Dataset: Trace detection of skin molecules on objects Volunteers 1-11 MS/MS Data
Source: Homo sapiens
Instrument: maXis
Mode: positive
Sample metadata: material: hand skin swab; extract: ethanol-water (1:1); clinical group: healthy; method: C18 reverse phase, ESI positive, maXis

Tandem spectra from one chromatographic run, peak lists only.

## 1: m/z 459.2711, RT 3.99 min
89.0587 (0.84)
144.0849 (0.76)
177.1171 (0.76)
188.1003 (0.72)
210.1193 (0.66)
221.1375 (0.78)
230.9297 (0.72)
235.1346 (0.79)
239.0145 (0.88)
252.1569 (0.72)
256.1646 (0.72)
274.1526 (0.72)
373.7156 (0.73)
381.1380 (0.68)
435.2255 (0.76)
439.2345 (0.88)
445.7485 (0.81)
457.0092 (1.00)

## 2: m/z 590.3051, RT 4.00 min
126.0426 (0.48)
133.0825 (0.36)
162.0670 (0.41)
199.1211 (0.50)
208.1401 (0.50)
232.1185 (0.41)
233.1256 (0.39)
243.1489 (0.60)
305.1462 (0.38)
350.1714 (0.44)
396.6958 (0.46)
409.1794 (0.37)
419.9427 (0.42)
430.2102 (0.39)
464.2561 (0.38)
524.1016 (0.49)
587.6761 (0.50)
590.3020 (1.00)

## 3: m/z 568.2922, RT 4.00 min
102.0537 (0.40)
133.0826 (0.69)
137.0651 (0.50)
147.0384 (0.41)
177.1077 (0.66)
197.1084 (0.54)
221.1429 (0.50)
243.1582 (0.53)
250.8190 (0.46)
304.9135 (0.58)
310.8425 (0.46)
342.1675 (0.40)
363.1746 (0.43)
364.1569 (0.42)
386.1937 (0.45)
394.2081 (0.48)
565.9094 (0.45)
568.2892 (1.00)

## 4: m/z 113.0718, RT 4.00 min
86.0606 (0.44)
113.0723 (1.00)

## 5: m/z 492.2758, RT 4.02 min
85.0652 (0.15)
131.0699 (0.15)
133.0849 (0.14)
149.0543 (0.15)
175.1030 (0.18)
177.1089 (0.15)
181.0532 (0.14)
201.1189 (0.14)
218.1072 (0.17)
230.1351 (0.17)
231.0835 (0.16)
254.1329 (0.19)
410.9155 (0.14)
419.3767 (0.14)
479.2553 (0.16)
482.7657 (0.15)
490.2476 (0.19)
492.2752 (1.00)

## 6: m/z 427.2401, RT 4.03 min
89.0623 (0.34)
144.0800 (0.42)
166.0872 (0.34)
172.0322 (0.30)
177.1116 (0.36)
188.1026 (0.42)
210.1162 (0.40)
239.2141 (0.33)
275.1310 (0.32)
342.9666 (0.40)
354.8730 (0.32)
359.1193 (0.34)
368.8786 (0.35)
388.1859 (0.33)
406.8577 (0.30)
422.8704 (0.32)
425.2442 (0.45)
427.2414 (1.00)

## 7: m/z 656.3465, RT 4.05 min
133.0988 (0.20)
149.0568 (0.19)
205.0404 (0.27)
245.1412 (0.20)
333.0941 (0.26)
395.1095 (0.17)
420.7955 (0.18)
425.1805 (0.17)
497.5606 (0.21)
520.1620 (0.17)
543.9286 (0.18)
551.1234 (0.20)
551.4689 (0.16)
571.1265 (0.17)
580.7824 (0.24)
605.3032 (0.17)
653.8552 (0.23)
656.3409 (1.00)

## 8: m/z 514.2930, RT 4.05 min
85.0726 (0.84)
142.1030 (0.88)
146.0923 (0.66)
199.1214 (0.87)
267.1536 (0.51)
331.1658 (0.78)
334.8278 (0.61)
354.8732 (0.72)
359.1384 (0.61)
421.0893 (0.60)
479.9384 (0.61)
492.9927 (0.48)
498.8169 (0.66)
500.2393 (1.00)
507.1938 (0.55)
511.3409 (0.58)
511.7817 (0.60)
511.9527 (0.78)

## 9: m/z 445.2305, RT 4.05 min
87.0394 (0.72)
133.0919 (0.70)
144.0728 (0.83)
147.0651 (0.92)
177.1044 (1.00)
198.1011 (0.83)
199.1227 (0.83)
207.0972 (0.77)
213.1339 (0.67)
221.1360 (0.75)
231.9461 (0.69)
349.1714 (0.80)
351.1998 (0.69)
355.2780 (0.69)
403.8827 (0.91)
428.5129 (0.75)
437.8784 (0.84)
443.2183 (0.89)

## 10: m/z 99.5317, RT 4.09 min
79.0130 (0.45)
83.9957 (0.38)
88.0226 (1.00)
97.0301 (0.47)

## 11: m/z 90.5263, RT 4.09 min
79.0193 (0.57)
79.5165 (0.20)
87.0061 (0.26)
87.3385 (0.18)
88.0244 (1.00)
88.3171 (0.13)
88.4330 (0.20)
90.5258 (0.33)

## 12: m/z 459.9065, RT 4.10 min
102.0660 (0.67)
133.0889 (0.83)
144.0814 (0.72)
146.0943 (0.65)
147.0520 (0.80)
165.1047 (0.65)
166.0875 (1.00)
168.1031 (0.68)
177.1152 (0.70)
188.0975 (0.74)
243.1185 (0.57)
301.1371 (0.59)
311.2116 (0.58)
341.6683 (0.61)
352.1216 (0.70)
426.2398 (0.57)
457.8961 (0.96)
458.2314 (0.74)

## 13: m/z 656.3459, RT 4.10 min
133.0783 (0.39)
177.1172 (0.40)
192.0735 (0.40)
197.0587 (0.37)
221.1437 (0.39)
235.1469 (0.34)
280.1655 (0.55)
339.0192 (0.40)
365.1720 (0.36)
377.2112 (0.46)
405.2514 (0.44)
430.0052 (0.56)
439.3848 (0.35)
481.2559 (0.39)
552.6193 (0.42)
558.1830 (0.42)
654.3445 (0.43)
656.3450 (1.00)

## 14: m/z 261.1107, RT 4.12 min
186.1006 (0.14)
198.9616 (0.23)
236.9619 (0.24)
237.0629 (0.12)
259.1400 (0.06)
261.1115 (1.00)

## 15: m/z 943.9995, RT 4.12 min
200.1079 (0.32)
262.0938 (0.25)
285.1677 (0.31)
293.1013 (0.23)
299.9853 (0.23)
307.2001 (0.29)
313.1055 (0.27)
337.2416 (0.22)
561.2835 (0.34)
587.2137 (0.21)
691.9109 (0.23)
703.7003 (0.24)
760.3635 (0.27)
818.5945 (0.26)
830.6452 (0.21)
908.2599 (0.43)
940.9765 (0.24)
943.9919 (1.00)

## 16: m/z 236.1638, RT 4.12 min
84.9608 (0.22)
161.8194 (0.21)
188.0167 (0.25)
203.9326 (0.22)
205.0361 (0.19)
213.9217 (0.15)
236.1622 (1.00)

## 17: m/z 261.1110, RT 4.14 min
100.0028 (0.07)
148.9574 (0.08)
149.0642 (0.09)
199.8209 (0.10)
215.0372 (0.08)
217.0660 (0.09)
218.9542 (0.10)
221.7826 (0.14)
231.9795 (0.07)
236.9557 (0.09)
238.9451 (0.12)
240.1288 (0.10)
242.1548 (0.11)
243.9812 (0.09)
248.1273 (0.09)
249.9100 (0.15)
256.9769 (0.07)
261.1095 (1.00)

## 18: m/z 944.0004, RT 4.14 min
265.1583 (0.19)
340.1330 (0.19)
367.0820 (0.18)
445.1228 (0.18)
449.2529 (0.18)
631.7301 (0.17)
751.1285 (0.26)
806.3999 (0.17)
828.1190 (0.18)
869.7578 (0.22)
873.3513 (0.27)
879.7814 (0.17)
913.9206 (0.26)
914.1342 (0.21)
937.3252 (0.34)
939.4515 (0.31)
940.7017 (0.26)
943.9922 (1.00)

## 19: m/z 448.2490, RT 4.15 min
107.9678 (0.54)
144.0753 (0.62)
166.0874 (0.69)
189.0505 (0.52)
189.0888 (0.86)
190.0966 (0.54)
221.1404 (0.56)
227.0981 (0.56)
232.1401 (0.56)
236.1664 (0.48)
243.1524 (0.54)
249.1434 (0.52)
347.1602 (0.49)
382.8676 (0.58)
393.9482 (0.54)
394.2325 (0.51)
423.8857 (0.72)
448.2482 (1.00)

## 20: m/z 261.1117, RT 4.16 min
143.9918 (0.06)
147.1666 (0.09)
166.0592 (0.11)
169.0197 (0.13)
177.1806 (0.11)
180.9572 (0.11)
219.9354 (0.10)
232.0735 (0.05)
236.9466 (0.10)
237.8260 (0.13)
239.0575 (0.10)
242.9881 (0.13)
245.0137 (0.13)
253.8366 (0.10)
254.8167 (0.18)
255.1089 (0.14)
261.1098 (1.00)

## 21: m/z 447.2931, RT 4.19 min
102.0680 (0.53)
124.0767 (0.56)
133.0840 (0.41)
177.1145 (0.47)
186.9807 (0.47)
192.9951 (0.37)
193.1084 (0.50)
210.1135 (0.53)
236.1665 (0.42)
279.1609 (0.41)
307.3047 (0.40)
330.1209 (0.39)
333.9116 (0.49)
382.0159 (0.38)
428.4391 (0.39)
431.9620 (0.41)
445.7526 (0.38)
447.2956 (1.00)

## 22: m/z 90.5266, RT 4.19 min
79.0179 (0.51)
82.0277 (0.33)
88.0234 (1.00)
88.1152 (0.09)

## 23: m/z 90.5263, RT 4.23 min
76.5144 (0.58)
79.0159 (0.96)
79.5183 (0.40)
81.5206 (0.52)
88.0241 (1.00)
88.5247 (0.49)
90.5288 (0.52)

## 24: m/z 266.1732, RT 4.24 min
106.9269 (0.04)
114.0952 (0.36)
114.1165 (0.09)
116.0131 (0.08)
121.0231 (0.20)
123.0422 (0.22)
179.0920 (0.24)
199.0684 (0.27)
204.9479 (0.34)
231.0145 (0.24)
235.2903 (0.42)
239.9350 (0.30)
266.1712 (1.00)

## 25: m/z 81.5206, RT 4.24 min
79.0175 (0.80)
80.0174 (1.00)

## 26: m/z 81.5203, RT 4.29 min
79.0185 (0.71)
79.5218 (1.00)

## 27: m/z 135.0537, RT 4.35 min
88.0854 (0.10)
98.9792 (0.10)
110.0402 (0.15)
130.0827 (0.11)
132.0066 (0.12)
135.0548 (1.00)

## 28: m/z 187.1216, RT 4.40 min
87.9042 (0.31)
124.0056 (0.26)
128.9496 (0.31)
163.0036 (0.39)
163.9359 (0.26)
163.9640 (0.37)
169.1280 (0.17)
181.1317 (0.29)
185.0247 (0.34)
187.1176 (1.00)

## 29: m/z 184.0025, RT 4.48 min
84.9591 (0.51)
97.9706 (0.32)
101.9473 (0.35)
115.9657 (0.28)
125.9871 (0.48)
126.9688 (0.29)
141.9597 (0.38)
142.9757 (0.53)
143.9964 (0.25)
159.9697 (1.00)
160.9828 (0.27)
162.0064 (0.40)
163.0993 (0.51)

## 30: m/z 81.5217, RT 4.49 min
79.0170 (1.00)
